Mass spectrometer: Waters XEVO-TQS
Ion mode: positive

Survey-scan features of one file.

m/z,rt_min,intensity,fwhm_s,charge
161.031,7.54,3.4e6,22,-
223.020,7.54,3.3e6,22,-
134.198,7.54,2.8e6,13,-
357.297,7.55,5.4e6,4,-
183.124,7.55,5.0e6,40,-
357.169,7.55,4.4e6,4,-
357.489,7.55,4.2e6,4,-
183.252,7.55,4.1e6,31,-
156.420,7.55,3.2e6,13,-
158.277,7.55,2.9e6,14,-
166.282,7.57,4.3e6,26,-
166.666,7.57,4.2e6,13,-
121.326,7.57,4.0e6,6,-
182.996,7.59,4.4e6,41,-
160.903,7.59,4.2e6,18,-
183.316,7.59,4.1e6,17,-
188.696,7.59,4.1e6,42,-
182.868,7.60,4.3e6,36,-
153.282,7.60,3.7e6,17,-
184.405,7.60,3.6e6,19,-
99.231,7.60,2.9e6,11,-
140.922,7.60,2.8e6,11,-
183.381,7.62,4.6e6,11,-
134.006,7.62,3.9e6,16,-
149.504,7.62,3.5e6,27,-
222.827,7.62,3.1e6,4,-
153.346,7.62,3.1e6,9,-
166.987,7.64,4.7e6,20,-
153.090,7.64,4.1e6,8,-
216.872,7.64,3.9e6,28,-
160.839,7.64,3.6e6,7,-
143.100,7.64,3.6e6,32,-
98.526,7.64,3.4e6,11,-
171.021,7.64,3.4e6,12,-
172.622,7.64,3.2e6,20,-
110.631,7.65,4.8e6,19,-
217.320,7.65,4.2e6,18,-
217.384,7.65,4.2e6,24,-
158.149,7.65,4.1e6,19,-
133.750,7.65,3.7e6,10,-
177.041,7.65,2.8e6,8,-
143.292,7.65,2.3e6,9,-
534.844,7.67,5.3e6,4,-
133.878,7.67,4.8e6,10,-
129.011,7.67,4.2e6,9,-
183.701,7.67,3.7e6,33,-
128.819,7.67,3.1e6,6,-
216.680,7.67,2.6e6,12,-
159.238,7.69,4.6e6,13,-
181.587,7.69,4.6e6,19,-
535.036,7.69,4.2e6,4,-
167.243,7.69,3.6e6,18,-
183.637,7.69,3.0e6,23,-
217.256,7.70,5.1e6,30,-
216.744,7.70,4.4e6,15,-
189.528,7.70,3.9e6,5,-
55.616,7.70,3.6e6,17,-
219.305,7.70,2.8e6,15,-
121.774,7.72,4.0e6,59,-
133.814,7.72,3.9e6,22,-
142.715,7.72,3.6e6,12,-
157.573,7.72,3.2e6,15,-
145.277,7.74,4.7e6,44,-
120.621,7.74,3.7e6,15,-
199.326,7.74,3.7e6,8,-
199.198,7.74,3.3e6,8,-
211.813,7.75,3.8e6,5,-
165.578,7.75,3.3e6,12,-
218.857,7.75,3.2e6,9,-
208.996,7.75,2.7e6,8,-
188.824,7.77,4.8e6,74,-
184.341,7.77,4.4e6,19,-
158.597,7.77,3.9e6,14,-
157.893,7.77,3.8e6,7,-
134.262,7.77,3.4e6,17,-
211.749,7.77,2.9e6,7,-
110.567,7.79,4.2e6,11,-
98.591,7.79,4.1e6,23,-
152.962,7.79,3.8e6,14,-
183.445,7.79,3.6e6,12,-
166.538,7.79,3.0e6,21,-
165.898,7.80,4.8e6,88,-
329.507,7.80,4.6e6,95,-
166.730,7.80,4.2e6,31,-
73.934,7.80,4.0e6,8,-
152.834,7.82,3.8e6,9,-
182.676,7.84,4.2e6,40,-
160.775,7.84,4.1e6,21,-
165.642,7.84,3.9e6,48,-
216.808,7.84,3.5e6,24,-
327.394,7.85,5.2e6,19,-
157.317,7.85,4.3e6,65,-
160.839,7.85,4.1e6,8,-
223.340,7.85,4.0e6,21,-
182.740,7.85,3.9e6,21,-
345.451,7.85,3.0e6,10,-
122.030,7.87,4.6e6,9,-
166.666,7.87,4.3e6,9,-
167.307,7.87,4.3e6,16,-
182.932,7.87,4.3e6,35,-
158.021,7.87,4.1e6,15,-
153.218,7.87,4.0e6,12,-
329.571,7.87,3.6e6,14,-
149.248,7.87,3.4e6,11,-
219.113,7.89,4.5e6,19,-
134.134,7.89,4.2e6,11,-
223.020,7.89,4.1e6,17,-
142.844,7.89,3.5e6,12,-
189.528,7.89,3.5e6,11,-
157.829,7.89,3.2e6,6,-
128.434,7.90,5.7e6,114,-
189.080,7.90,5.3e6,106,-
454.940,7.90,4.8e6,11,-
127.602,7.90,4.7e6,117,-
55.681,7.90,4.4e6,133,-
143.164,7.90,3.9e6,86,-
158.213,7.90,3.4e6,43,-
222.956,7.90,3.4e6,17,-
153.154,7.90,3.3e6,14,-
189.272,7.92,5.6e6,99,-
165.834,7.92,5.1e6,18,-
166.923,7.92,4.6e6,131,-
173.583,7.92,4.5e6,15,-
219.177,7.92,4.3e6,7,-
99.231,7.92,4.1e6,11,-
152.706,7.92,4.0e6,9,-
115.946,7.92,3.7e6,17,-
476.132,7.92,3.5e6,7,-
475.620,7.94,5.6e6,11,-
122.286,7.94,4.5e6,15,-
455.132,7.94,3.9e6,6,-
158.533,7.94,3.1e6,12,-
475.748,7.95,5.0e6,8,-
455.068,7.95,4.9e6,8,-
475.940,7.95,3.9e6,6,-
328.611,7.97,5.1e6,66,-
55.745,7.97,4.9e6,96,-
240.245,7.97,4.1e6,18,-
218.985,7.97,4.1e6,28,-
159.238,7.97,4.0e6,12,-
166.218,7.97,3.6e6,25,-
157.893,7.97,3.2e6,7,-
99.039,7.99,5.7e6,53,-
159.174,7.99,5.4e6,76,-
239.925,7.99,3.7e6,20,-
240.309,7.99,3.6e6,18,-
134.198,7.99,3.5e6,13,-
176.913,7.99,3.4e6,6,-
327.458,7.99,3.4e6,11,-
181.523,7.99,3.1e6,9,-
240.181,8.00,5.5e6,16,-
329.443,8.00,5.5e6,70,-
239.989,8.00,5.3e6,21,-
623.388,8.00,5.3e6,4,-
98.783,8.00,5.1e6,39,-
239.861,8.00,4.9e6,11,-
165.706,8.00,4.8e6,18,-
159.046,8.00,4.7e6,85,-
621.787,8.00,4.7e6,4,-
177.169,8.00,4.5e6,13,-
165.514,8.00,4.5e6,151,-
55.873,8.00,4.3e6,64,-
158.085,8.00,3.7e6,15,-
189.016,8.02,5.4e6,100,-
188.760,8.02,4.8e6,19,-
177.297,8.02,4.1e6,42,-
165.770,8.02,3.9e6,13,-
134.070,8.02,3.8e6,21,-
167.243,8.05,5.4e6,33,-
98.719,8.05,5.3e6,69,-
98.847,8.05,5.0e6,59,-
117.547,8.05,4.4e6,72,-
147.903,8.05,3.4e6,15,-
133.942,8.05,3.4e6,9,-
240.053,8.07,4.6e6,17,-
344.747,8.07,4.1e6,11,-
239.797,8.07,4.0e6,11,-
326.498,8.07,3.7e6,20,-
199.134,8.07,3.6e6,15,-
183.765,8.09,5.7e6,27,-
122.158,8.09,4.9e6,26,-
217.384,8.09,3.7e6,8,-
161.095,8.09,3.4e6,11,-
182.804,8.09,3.2e6,12,-
328.483,8.10,4.3e6,26,-
166.026,8.10,4.1e6,34,-
240.117,8.10,3.8e6,20,-
188.696,8.10,3.6e6,7,-
610.455,8.10,3.4e6,8,-
223.276,8.12,5.2e6,35,-
183.701,8.12,3.3e6,6,-
148.607,8.14,4.9e6,47,-
222.956,8.14,4.8e6,25,-
223.212,8.14,4.4e6,60,-
166.090,8.14,4.3e6,35,-
222.891,8.14,3.9e6,27,-
222.763,8.14,2.9e6,6,-
222.827,8.15,4.8e6,10,-
127.602,8.15,4.8e6,14,-
223.020,8.15,4.2e6,21,-
158.726,8.15,3.8e6,9,-
158.021,8.15,2.9e6,8,-
116.138,8.17,4.6e6,24,-
98.591,8.17,4.3e6,23,-
223.148,8.19,4.7e6,24,-
148.543,8.19,4.2e6,15,-
223.404,8.19,3.8e6,11,-
116.074,8.20,5.3e6,20,-
158.918,8.20,5.1e6,25,-
180.435,8.20,4.6e6,28,-
134.006,8.20,4.3e6,9,-
166.218,8.20,4.2e6,12,-
216.936,8.20,3.8e6,12,-
120.621,8.20,3.8e6,8,-
326.498,8.20,3.4e6,9,-
328.547,8.22,5.0e6,49,-
176.785,8.22,4.0e6,14,-
159.238,8.22,3.2e6,5,-
209.124,8.24,5.2e6,36,-
165.962,8.24,4.6e6,19,-
223.340,8.24,4.1e6,15,-
268.164,8.24,3.7e6,11,-
159.110,8.25,5.2e6,48,-
184.341,8.25,4.8e6,29,-
199.070,8.25,3.8e6,19,-
160.775,8.25,3.8e6,25,-
148.095,8.25,3.7e6,7,-
281.099,8.25,3.5e6,6,-
173.583,8.25,3.4e6,11,-
110.759,8.27,5.0e6,20,-
223.084,8.27,4.4e6,43,-
56.257,8.27,4.1e6,46,-
165.898,8.27,4.1e6,16,-
74.126,8.27,3.7e6,20,-
199.006,8.27,3.6e6,5,-
153.090,8.29,4.8e6,24,-
111.335,8.29,4.6e6,9,-
167.307,8.30,5.5e6,9,-
209.188,8.30,5.2e6,44,-
59.459,8.30,5.0e6,30,-
148.735,8.30,4.7e6,38,-
278.602,8.30,4.1e6,26,-
328.483,8.30,4.0e6,6,-
153.218,8.32,5.4e6,19,-
153.282,8.32,4.9e6,15,-
165.834,8.32,3.8e6,14,-
153.346,8.32,3.8e6,10,-
181.523,8.32,3.7e6,7,-
327.522,8.34,4.2e6,19,-
152.834,8.34,3.8e6,10,-
195.164,8.34,3.4e6,18,-
153.026,8.35,5.2e6,19,-
209.380,8.35,4.6e6,36,-
208.803,8.35,4.5e6,18,-
315.613,8.35,4.5e6,17,-
209.444,8.35,4.3e6,6,-
127.602,8.35,4.1e6,12,-
268.356,8.35,3.6e6,13,-
152.706,8.35,3.6e6,12,-
165.578,8.35,3.6e6,12,-
160.967,8.35,3.3e6,11,-
152.770,8.37,4.7e6,17,-
142.780,8.37,4.4e6,9,-
157.957,8.37,4.2e6,11,-
209.060,8.37,4.1e6,48,-
222.827,8.37,4.1e6,13,-
166.602,8.37,3.6e6,13,-
98.783,8.37,3.3e6,8,-
152.898,8.39,4.5e6,20,-
208.932,8.39,4.5e6,36,-
165.514,8.39,4.4e6,20,-
188.760,8.39,4.1e6,14,-
133.814,8.39,3.8e6,18,-
121.710,8.39,3.5e6,10,-
116.202,8.39,3.4e6,11,-
181.587,8.39,2.9e6,11,-
166.154,8.40,5.2e6,16,-
122.094,8.40,4.5e6,21,-
158.661,8.40,3.8e6,21,-
115.818,8.40,3.8e6,8,-
133.750,8.40,3.1e6,10,-
208.996,8.42,4.8e6,36,-
158.790,8.42,4.1e6,6,-
165.770,8.42,3.7e6,10,-
314.652,8.42,3.7e6,7,-
133.686,8.42,3.4e6,14,-
152.642,8.42,3.4e6,9,-
133.622,8.42,3.4e6,6,-
165.962,8.44,4.1e6,10,-
158.982,8.45,5.0e6,41,-
111.271,8.45,4.8e6,8,-
345.579,8.45,4.3e6,25,-
166.282,8.45,3.3e6,7,-
115.882,8.47,3.0e6,8,-
209.252,8.49,5.0e6,51,-
345.643,8.49,4.7e6,13,-
209.444,8.49,3.9e6,10,-
194.011,8.49,3.5e6,6,-
142.908,8.51,4.0e6,13,-
74.254,8.52,3.6e6,7,-
157.765,8.52,3.1e6,9,-
133.878,8.54,4.3e6,8,-
238.772,8.54,4.2e6,17,-
268.228,8.54,3.8e6,10,-
147.198,8.54,3.6e6,6,-
130.227,8.56,4.1e6,16,-
166.090,8.56,3.8e6,17,-
140.474,8.56,3.1e6,12,-
239.093,8.56,2.8e6,6,-
166.666,8.57,4.9e6,37,-
130.035,8.57,4.2e6,16,-
195.292,8.57,3.9e6,9,-
122.158,8.57,3.9e6,16,-
98.911,8.57,3.6e6,12,-
182.996,8.57,3.3e6,14,-
120.557,8.59,4.2e6,7,-
158.918,8.59,3.9e6,12,-
122.030,8.61,4.6e6,29,-
110.887,8.61,4.6e6,13,-
184.085,8.61,4.4e6,11,-
134.262,8.61,4.1e6,18,-
142.715,8.61,3.9e6,11,-
180.435,8.61,3.0e6,4,-
111.207,8.62,5.4e6,14,-
110.823,8.62,4.5e6,8,-
142.972,8.62,3.4e6,5,-
330.852,8.62,3.1e6,6,-
149.248,8.64,5.4e6,68,-
144.445,8.64,5.1e6,48,-
331.044,8.64,4.7e6,16,-
111.335,8.64,4.6e6,10,-
297.043,8.64,3.6e6,9,-
224.300,8.64,3.3e6,9,-
165.898,8.66,4.8e6,31,-
183.893,8.66,4.6e6,9,-
159.174,8.66,3.9e6,23,-
160.903,8.66,3.4e6,8,-
453.211,8.67,5.5e6,7,-
453.275,8.67,4.8e6,9,-
134.134,8.67,4.5e6,16,-
159.046,8.67,4.4e6,15,-
278.602,8.67,4.4e6,14,-
121.966,8.67,4.3e6,44,-
161.031,8.67,4.0e6,35,-
158.790,8.67,3.6e6,6,-
147.006,8.67,3.5e6,8,-
121.774,8.69,5.4e6,9,-
134.070,8.69,5.0e6,22,-
327.522,8.69,4.6e6,5,-
116.138,8.69,4.1e6,9,-
148.543,8.69,4.0e6,11,-
281.419,8.69,3.6e6,20,-
453.467,8.69,3.5e6,8,-
166.218,8.69,3.5e6,27,-
189.016,8.71,4.3e6,14,-
161.223,8.71,4.2e6,32,-
453.531,8.71,4.1e6,5,-
281.227,8.71,4.0e6,11,-
121.902,8.71,3.9e6,21,-
127.602,8.72,4.9e6,19,-
148.735,8.72,4.8e6,41,-
188.824,8.72,4.5e6,8,-
134.006,8.72,4.2e6,24,-
133.878,8.72,4.0e6,16,-
344.683,8.72,3.7e6,16,-
453.339,8.74,4.6e6,18,-
199.134,8.74,4.2e6,27,-
157.381,8.74,4.0e6,10,-
158.726,8.74,4.0e6,40,-
268.036,8.74,3.7e6,12,-
346.155,8.74,3.2e6,9,-
223.276,8.76,3.4e6,5,-
111.271,8.77,5.7e6,23,-
244.215,8.77,5.3e6,5,-
184.277,8.77,4.8e6,34,-
243.959,8.77,4.6e6,7,-
166.154,8.77,4.4e6,22,-
244.151,8.77,4.3e6,5,-
244.279,8.77,4.0e6,5,-
138.553,8.79,5.4e6,10,-
198.173,8.79,5.1e6,8,-
158.918,8.79,4.4e6,19,-
199.070,8.79,4.1e6,20,-
180.435,8.79,3.6e6,15,-
603.669,8.81,4.8e6,43,-
223.020,8.81,4.6e6,22,-
157.765,8.81,3.7e6,8,-
110.695,8.81,3.7e6,9,-
238.964,8.82,4.0e6,9,-
142.780,8.82,3.9e6,16,-
217.512,8.82,3.8e6,10,-
216.616,8.82,3.5e6,9,-
166.090,8.84,5.1e6,23,-
122.094,8.86,5.6e6,40,-
176.785,8.86,5.0e6,65,-
295.250,8.86,4.1e6,12,-
345.579,8.87,5.6e6,50,-
165.642,8.87,5.1e6,7,-
329.443,8.87,5.0e6,38,-
188.888,8.87,4.9e6,13,-
